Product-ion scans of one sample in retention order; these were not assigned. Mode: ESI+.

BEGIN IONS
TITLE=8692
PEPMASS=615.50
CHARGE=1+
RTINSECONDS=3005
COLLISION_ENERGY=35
335.43 9
337.32 6
339.42 6
489.58 6
491.53 5
503.42 7
505.56 13
517.42 8
523.48 24
531.47 11
541.64 20
545.44 5
559.64 8
597.61 100
END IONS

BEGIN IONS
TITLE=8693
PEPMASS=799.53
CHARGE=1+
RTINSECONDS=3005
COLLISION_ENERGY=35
519.37 100
521.45 98
522.50 2
END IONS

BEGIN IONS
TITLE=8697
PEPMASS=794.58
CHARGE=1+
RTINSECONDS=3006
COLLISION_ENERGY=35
337.43 7
338.33 6
523.39 4
529.41 5
577.84 5
598.62 10
615.73 24
616.65 100
749.20 4
758.35 8
759.50 4
760.44 4
763.45 5
777.56 4
END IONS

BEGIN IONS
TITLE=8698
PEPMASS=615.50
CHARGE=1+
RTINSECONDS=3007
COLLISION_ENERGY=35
261.38 6
335.46 8
337.31 10
489.51 6
491.53 7
503.58 7
505.56 12
517.51 6
523.57 29
531.61 10
541.61 19
545.46 6
559.61 7
597.55 100
END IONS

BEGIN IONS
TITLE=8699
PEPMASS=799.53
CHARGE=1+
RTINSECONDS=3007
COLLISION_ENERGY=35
519.45 100
521.37 97
END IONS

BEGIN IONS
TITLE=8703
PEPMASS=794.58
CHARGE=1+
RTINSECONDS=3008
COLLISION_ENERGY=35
335.26 5
502.50 4
598.61 17
615.74 30
616.64 100
639.21 4
683.52 4
749.35 6
750.18 4
759.47 5
760.38 8
761.67 3
776.72 7
777.59 10
END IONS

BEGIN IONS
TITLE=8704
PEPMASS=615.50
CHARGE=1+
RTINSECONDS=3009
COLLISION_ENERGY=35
335.35 6
337.40 8
339.39 4
489.45 6
491.48 6
503.53 7
505.55 11
517.59 8
523.53 28
531.61 9
541.58 17
545.60 5
559.54 5
597.58 100
END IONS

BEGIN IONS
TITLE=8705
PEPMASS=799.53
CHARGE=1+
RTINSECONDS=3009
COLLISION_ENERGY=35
519.46 100
521.38 89
END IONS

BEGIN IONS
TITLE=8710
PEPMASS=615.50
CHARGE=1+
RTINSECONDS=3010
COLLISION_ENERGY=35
335.41 5
337.44 8
403.51 4
475.45 4
491.50 4
503.44 7
505.54 12
517.53 9
523.49 24
531.57 9
541.61 17
545.51 6
559.53 7
597.54 100
END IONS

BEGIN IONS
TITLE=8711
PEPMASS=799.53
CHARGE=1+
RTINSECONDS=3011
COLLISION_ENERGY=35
519.41 100
520.78 5
521.43 82
END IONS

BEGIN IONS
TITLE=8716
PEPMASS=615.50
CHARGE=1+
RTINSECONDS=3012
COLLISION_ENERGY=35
335.39 6
337.46 10
339.42 5
491.47 6
503.49 7
505.58 10
517.47 7
523.48 28
531.55 9
541.48 15
545.50 6
559.49 5
579.62 5
597.54 100
END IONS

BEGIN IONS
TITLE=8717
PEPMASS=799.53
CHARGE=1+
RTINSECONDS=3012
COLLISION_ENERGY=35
519.43 100
521.40 86
END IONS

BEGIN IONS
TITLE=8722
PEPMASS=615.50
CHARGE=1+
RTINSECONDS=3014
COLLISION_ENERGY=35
335.40 6
337.45 7
339.44 6
477.50 5
489.51 6
503.48 7
505.54 16
517.46 9
523.59 27
531.58 11
541.58 19
545.67 5
559.64 7
597.48 100
END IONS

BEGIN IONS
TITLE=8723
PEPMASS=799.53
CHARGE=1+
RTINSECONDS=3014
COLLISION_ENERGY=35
519.35 100
520.51 3
521.42 89
END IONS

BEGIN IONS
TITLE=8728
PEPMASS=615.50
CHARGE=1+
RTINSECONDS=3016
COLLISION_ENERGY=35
317.36 5
335.29 5
337.45 9
489.56 4
491.49 5
503.40 6
505.54 10
517.62 8
523.57 26
531.56 8
541.52 18
545.64 4
559.53 6
597.47 100
END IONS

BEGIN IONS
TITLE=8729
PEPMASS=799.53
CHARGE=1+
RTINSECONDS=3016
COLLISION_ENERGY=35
519.39 100
521.39 94
522.51 2
END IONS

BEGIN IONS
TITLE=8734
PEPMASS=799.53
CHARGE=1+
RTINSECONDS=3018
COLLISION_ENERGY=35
519.41 100
521.41 81
END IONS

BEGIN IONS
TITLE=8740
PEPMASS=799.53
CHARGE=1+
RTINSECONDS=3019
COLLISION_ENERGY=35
519.40 100
521.40 83
END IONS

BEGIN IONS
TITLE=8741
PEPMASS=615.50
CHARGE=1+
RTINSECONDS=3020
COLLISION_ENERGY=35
335.37 8
337.38 9
489.43 6
491.50 6
503.53 7
505.61 12
517.46 9
523.51 31
531.58 9
541.51 17
545.56 7
557.64 5
559.64 6
597.57 100
END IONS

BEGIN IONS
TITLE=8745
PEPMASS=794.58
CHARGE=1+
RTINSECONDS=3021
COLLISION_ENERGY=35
501.45 13
502.45 8
503.46 19
539.42 7
540.47 17
541.39 33
542.49 38
543.58 11
598.60 7
615.65 17
616.65 100
748.92 7
749.60 9
777.77 9
END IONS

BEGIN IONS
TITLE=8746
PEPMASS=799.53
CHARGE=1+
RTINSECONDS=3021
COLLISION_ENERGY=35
519.44 100
521.35 79
END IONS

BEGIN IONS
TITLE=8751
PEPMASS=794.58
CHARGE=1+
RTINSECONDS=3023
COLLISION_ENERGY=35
502.41 47
503.53 15
539.56 16
540.48 59
541.47 36
542.43 48
543.53 18
598.60 19
615.79 44
616.59 100
665.55 13
735.72 14
736.84 13
777.44 14
END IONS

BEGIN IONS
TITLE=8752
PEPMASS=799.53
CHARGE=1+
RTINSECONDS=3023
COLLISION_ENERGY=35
519.44 100
521.38 81
END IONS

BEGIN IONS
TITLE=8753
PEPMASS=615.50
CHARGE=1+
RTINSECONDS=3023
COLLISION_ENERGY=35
335.35 7
337.32 9
339.48 6
489.51 5
503.56 9
505.54 13
517.47 8
523.54 26
531.50 8
541.63 21
545.50 8
559.64 6
579.54 6
597.53 100
END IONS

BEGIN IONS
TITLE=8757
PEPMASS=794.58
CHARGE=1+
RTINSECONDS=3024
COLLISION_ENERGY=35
501.60 16
502.51 30
503.52 15
504.67 11
539.95 36
540.67 40
541.49 54
542.55 48
543.60 21
616.50 100
713.97 9
758.72 11
760.57 11
777.55 20
END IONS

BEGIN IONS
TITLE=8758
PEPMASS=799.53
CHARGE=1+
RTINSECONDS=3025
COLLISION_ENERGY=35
519.39 100
521.37 78
END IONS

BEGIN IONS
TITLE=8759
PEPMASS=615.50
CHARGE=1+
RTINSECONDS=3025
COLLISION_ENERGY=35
335.39 6
337.40 8
339.52 5
489.44 6
491.54 6
503.54 9
505.41 9
517.52 8
523.59 29
531.49 8
541.52 17
545.63 6
559.47 7
597.52 100
END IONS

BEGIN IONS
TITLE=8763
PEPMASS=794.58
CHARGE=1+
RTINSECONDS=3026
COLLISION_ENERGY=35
500.43 27
501.50 30
502.45 23
503.52 22
539.46 19
540.51 44
541.41 75
542.44 31
543.54 28
598.66 14
615.62 22
616.66 100
758.53 15
777.43 20
END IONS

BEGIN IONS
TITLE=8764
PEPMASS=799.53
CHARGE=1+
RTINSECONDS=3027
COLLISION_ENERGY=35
519.38 100
521.42 79
END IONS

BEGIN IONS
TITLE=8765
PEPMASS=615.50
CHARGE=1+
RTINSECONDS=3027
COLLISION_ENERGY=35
335.35 8
337.33 9
339.45 7
491.42 7
503.51 8
505.53 13
517.56 11
523.61 32
531.52 9
541.54 17
545.57 6
559.54 7
597.05 12
597.66 100
END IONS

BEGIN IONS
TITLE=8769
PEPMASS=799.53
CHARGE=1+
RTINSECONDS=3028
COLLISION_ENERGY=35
519.39 100
521.37 81
END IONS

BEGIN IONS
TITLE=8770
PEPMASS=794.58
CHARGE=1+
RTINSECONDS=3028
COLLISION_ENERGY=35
500.31 41
501.41 18
502.43 45
503.55 58
504.55 28
539.55 32
540.50 73
541.52 76
542.48 100
543.60 46
616.42 90
749.83 16
750.48 18
777.61 54
END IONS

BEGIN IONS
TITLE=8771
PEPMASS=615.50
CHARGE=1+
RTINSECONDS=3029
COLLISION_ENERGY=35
335.44 7
337.45 9
339.41 5
489.55 5
491.54 6
503.59 7
505.52 11
517.40 7
523.56 29
531.55 10
541.66 16
545.45 7
559.56 7
597.53 100
END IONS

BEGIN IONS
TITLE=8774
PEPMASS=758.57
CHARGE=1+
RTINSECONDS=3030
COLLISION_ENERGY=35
292.05 70
427.52 41
478.54 72
496.24 100
502.66 43
599.90 60
600.77 85
601.50 70
646.34 35
697.93 40
724.78 34
739.51 79
740.58 35
741.27 41
END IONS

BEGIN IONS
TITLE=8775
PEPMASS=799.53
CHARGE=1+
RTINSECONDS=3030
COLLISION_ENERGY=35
519.42 100
521.41 67
END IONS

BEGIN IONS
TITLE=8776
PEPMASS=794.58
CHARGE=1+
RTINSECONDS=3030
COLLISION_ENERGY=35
501.35 53
502.45 73
503.58 71
504.34 18
519.41 18
539.37 18
540.49 82
541.51 100
542.57 62
543.57 21
598.50 25
616.61 91
749.07 29
777.44 47
END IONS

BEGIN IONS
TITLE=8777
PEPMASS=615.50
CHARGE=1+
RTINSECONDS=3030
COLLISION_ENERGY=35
335.42 6
337.39 7
339.43 5
489.52 5
491.46 8
503.47 8
505.50 12
517.49 7
523.56 27
531.53 8
541.60 20
545.41 7
559.55 7
597.62 100
END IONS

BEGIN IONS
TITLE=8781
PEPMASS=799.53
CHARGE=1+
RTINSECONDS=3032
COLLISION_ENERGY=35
519.39 100
521.45 68
END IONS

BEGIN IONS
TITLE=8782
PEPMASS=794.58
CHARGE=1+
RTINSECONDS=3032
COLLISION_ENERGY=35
499.49 32
501.38 39
502.50 69
503.41 85
504.47 78
539.46 54
540.47 83
541.42 41
542.42 100
543.49 66
615.61 35
616.58 68
647.47 26
777.69 46
END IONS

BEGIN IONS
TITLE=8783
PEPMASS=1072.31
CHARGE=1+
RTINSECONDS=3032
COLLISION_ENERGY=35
341.18 16
355.10 9
420.40 32
429.05 9
430.15 12
496.33 62
497.45 100
498.49 77
502.90 14
615.87 9
1026.79 8
1036.44 16
1037.56 32
1054.68 15
END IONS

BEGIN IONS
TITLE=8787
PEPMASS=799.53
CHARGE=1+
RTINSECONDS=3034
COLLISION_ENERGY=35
519.40 100
520.78 4
521.42 67
END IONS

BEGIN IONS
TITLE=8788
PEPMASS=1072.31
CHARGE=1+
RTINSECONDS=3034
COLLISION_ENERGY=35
419.69 9
421.51 18
429.08 9
451.44 9
496.48 60
497.38 100
498.49 80
613.81 6
650.34 6
716.56 8
1019.29 6
1036.77 24
1037.69 24
1054.80 15
END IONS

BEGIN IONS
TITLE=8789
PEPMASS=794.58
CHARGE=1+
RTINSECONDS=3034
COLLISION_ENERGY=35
500.22 21
501.34 91
502.48 100
503.43 94
504.42 40
540.54 37
541.54 83
542.44 51
578.55 20
616.53 60
736.01 35
749.76 50
763.58 31
777.48 67
END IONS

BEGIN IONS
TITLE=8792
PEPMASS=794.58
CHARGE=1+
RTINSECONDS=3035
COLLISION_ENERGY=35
501.45 23
502.37 32
503.48 14
512.66 8
540.49 18
541.51 12
542.57 11
597.62 15
615.52 100
735.55 9
748.43 10
749.65 14
759.53 14
776.76 12
END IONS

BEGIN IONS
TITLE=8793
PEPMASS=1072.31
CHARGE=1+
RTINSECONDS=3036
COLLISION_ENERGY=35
325.09 5
355.16 5
419.33 13
420.46 18
429.13 5
437.39 6
445.08 4
496.46 100
497.45 71
503.09 3
615.71 4
1036.22 8
1036.89 12
1053.44 5
END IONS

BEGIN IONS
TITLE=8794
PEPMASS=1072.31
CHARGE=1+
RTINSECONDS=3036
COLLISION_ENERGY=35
419.38 10
420.34 13
421.56 14
496.54 67
497.49 100
498.43 74
519.26 5
629.88 5
940.78 6
985.38 5
987.52 5
1036.70 11
1037.75 32
1054.44 8
END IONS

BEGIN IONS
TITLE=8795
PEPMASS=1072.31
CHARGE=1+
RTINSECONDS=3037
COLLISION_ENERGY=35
480.88 20
497.38 100
498.32 57
499.31 31
615.48 24
691.29 20
723.55 20
819.90 18
925.72 20
935.43 21
1037.36 21
1038.52 37
1046.62 26
1055.54 30
END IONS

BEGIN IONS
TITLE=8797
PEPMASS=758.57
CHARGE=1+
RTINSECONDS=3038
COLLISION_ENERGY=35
475.40 30
496.29 100
502.68 43
521.47 41
539.23 30
599.69 77
615.15 45
655.58 44
686.97 38
711.63 33
723.41 33
739.31 44
740.46 87
741.64 47
END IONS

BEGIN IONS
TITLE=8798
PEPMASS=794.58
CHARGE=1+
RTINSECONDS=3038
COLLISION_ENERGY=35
501.38 11
502.42 20
503.42 18
538.85 8
540.64 12
541.47 8
542.52 7
577.66 10
597.64 8
615.56 100
735.32 15
759.52 8
775.31 7
776.63 21
END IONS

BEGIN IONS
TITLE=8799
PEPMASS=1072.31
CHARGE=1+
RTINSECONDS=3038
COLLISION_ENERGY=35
341.25 9
355.29 11
403.74 6
419.55 12
421.45 11
496.49 78
497.51 100
498.57 90
503.12 10
560.67 6
971.79 8
1027.18 7
1029.23 9
1037.47 16
END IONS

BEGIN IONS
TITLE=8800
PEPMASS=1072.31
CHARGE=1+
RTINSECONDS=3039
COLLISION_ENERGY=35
355.08 8
419.49 13
420.42 6
429.09 7
496.49 100
497.48 69
503.13 3
576.51 3
615.68 5
733.54 3
974.65 3
1035.67 5
1036.57 17
1053.46 5
END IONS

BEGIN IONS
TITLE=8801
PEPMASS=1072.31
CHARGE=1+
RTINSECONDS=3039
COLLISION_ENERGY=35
422.42 20
496.37 37
497.44 68
498.40 94
499.50 56
545.49 14
615.48 13
835.46 15
896.71 14
943.64 16
1037.22 42
1037.95 100
1038.66 53
1056.73 20
END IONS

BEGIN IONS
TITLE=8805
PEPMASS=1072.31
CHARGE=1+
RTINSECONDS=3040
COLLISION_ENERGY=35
355.04 16
419.42 22
420.29 6
438.40 3
479.33 4
496.48 100
497.55 69
502.79 5
567.65 3
1011.90 4
1034.76 4
1035.91 8
1036.62 19
1053.71 6
END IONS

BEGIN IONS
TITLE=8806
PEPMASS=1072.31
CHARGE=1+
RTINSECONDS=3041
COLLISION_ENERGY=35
420.64 18
496.43 28
497.45 50
498.53 100
499.57 25
541.59 22
687.37 22
743.48 23
972.18 18
987.37 19
988.36 19
1037.56 25
1038.65 23
1055.78 54
END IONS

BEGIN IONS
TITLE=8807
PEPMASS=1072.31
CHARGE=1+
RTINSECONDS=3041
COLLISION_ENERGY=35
420.46 11
429.20 8
480.47 7
496.42 79
497.44 100
498.51 93
503.36 7
765.81 7
971.94 7
987.46 9
1026.98 7
1036.46 8
1054.63 13
1055.31 9
END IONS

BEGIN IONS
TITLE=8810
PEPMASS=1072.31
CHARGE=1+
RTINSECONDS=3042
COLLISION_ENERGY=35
355.26 8
419.29 7
421.26 7
496.47 51
497.43 100
498.54 38
578.01 6
1011.73 7
1027.49 7
1036.33 6
1037.36 24
1039.94 7
1054.66 5
1055.85 9
END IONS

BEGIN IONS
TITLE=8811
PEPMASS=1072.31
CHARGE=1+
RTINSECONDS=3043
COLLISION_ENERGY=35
340.91 5
355.12 11
419.37 14
420.53 8
428.90 4
496.43 100
497.57 85
503.15 8
592.72 4
669.85 3
716.65 4
794.28 4
1036.39 24
1053.69 5
END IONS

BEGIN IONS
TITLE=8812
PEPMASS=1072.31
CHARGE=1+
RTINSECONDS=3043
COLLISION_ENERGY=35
355.22 18
356.23 6
420.49 8
429.82 8
497.36 15
498.60 25
499.60 10
503.22 9
656.18 8
988.40 9
1037.46 100
1038.60 30
1055.81 7
1056.53 6
END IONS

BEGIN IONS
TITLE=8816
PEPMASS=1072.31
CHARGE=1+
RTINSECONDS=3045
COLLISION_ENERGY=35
355.19 60
356.26 23
429.04 26
430.19 30
497.50 39
498.53 52
503.10 12
583.51 14
821.56 14
902.16 12
988.57 17
1037.05 100
1037.65 87
1038.45 69
END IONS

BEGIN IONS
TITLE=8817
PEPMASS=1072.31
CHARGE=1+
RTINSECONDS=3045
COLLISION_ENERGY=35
355.18 14
420.60 21
437.30 9
459.62 9
496.59 99
497.48 100
498.42 87
503.04 9
718.74 10
821.60 14
873.13 10
1037.13 21
1037.79 31
1054.46 19
END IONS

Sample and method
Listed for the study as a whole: Medicago truncatula, blank sample
Mass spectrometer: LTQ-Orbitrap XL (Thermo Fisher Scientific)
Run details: organism: Medicago truncatula; cultivar: Jemalong A17; treatment: 13C-labeled; tissue: shoot
Study: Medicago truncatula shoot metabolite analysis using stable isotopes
